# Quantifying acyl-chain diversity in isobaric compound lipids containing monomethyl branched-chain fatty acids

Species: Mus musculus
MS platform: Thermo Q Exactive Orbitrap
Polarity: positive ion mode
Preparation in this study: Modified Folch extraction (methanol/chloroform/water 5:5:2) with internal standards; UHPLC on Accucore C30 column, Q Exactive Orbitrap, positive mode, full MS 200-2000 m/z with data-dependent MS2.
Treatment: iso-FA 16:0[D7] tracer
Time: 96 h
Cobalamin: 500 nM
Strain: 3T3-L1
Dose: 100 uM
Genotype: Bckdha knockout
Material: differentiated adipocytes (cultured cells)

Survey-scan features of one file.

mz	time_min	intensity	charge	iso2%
846.7544	28.57	3.3e6	1	-
876.8009	28.57	3.2e6	1	-
818.7235	28.57	2.9e6	1	-
827.7823	28.57	2.5e6	1	-
794.7230	28.57	2.5e6	1	-
855.8138	28.57	2.5e6	1	-
831.8121	28.57	2.4e6	1	13
874.7857	28.57	2.0e6	1	-
792.7073	28.57	1.6e6	1	-
796.7374	28.57	1.4e6	1	-
801.7667	28.57	1.0e6	1	-
836.8414	28.57	1.0e6	1	-
883.8452	28.57	9.9e5	1	-
834.7538	28.57	9.6e5	1	-
836.7699	28.57	9.3e5	1	-
862.7861	28.57	7.8e5	1	-
732.5533	28.57	7.4e5	-	-
904.8316	28.57	7.1e5	1	-
902.8167	28.57	6.8e5	1	-
864.8731	28.57	6.6e5	1	-
549.4878	28.57	6.1e5	-	-
803.7815	28.57	5.9e5	-	-
551.5033	28.57	5.8e5	1	-
864.8006	28.57	5.8e5	1	-
808.7380	28.57	5.7e5	1	-
885.8584	28.57	5.6e5	-	-
890.8156	28.57	4.9e5	-	-
827.7112	28.57	4.7e5	1	-
906.8460	28.57	4.5e5	1	-
766.6911	28.57	4.5e5	-	-
892.8318	28.57	4.5e5	-	-
806.7237	28.57	4.4e5	1	-
799.7510	28.57	4.0e5	-	-
853.7256	28.57	3.9e5	1	-
825.6950	28.57	3.9e5	1	-
872.7691	28.57	3.8e5	-	-
577.5189	28.57	3.7e5	-	-
790.6914	28.57	3.7e5	-	-
839.8622	28.57	3.6e5	-	-
832.7389	28.57	3.5e5	1	-
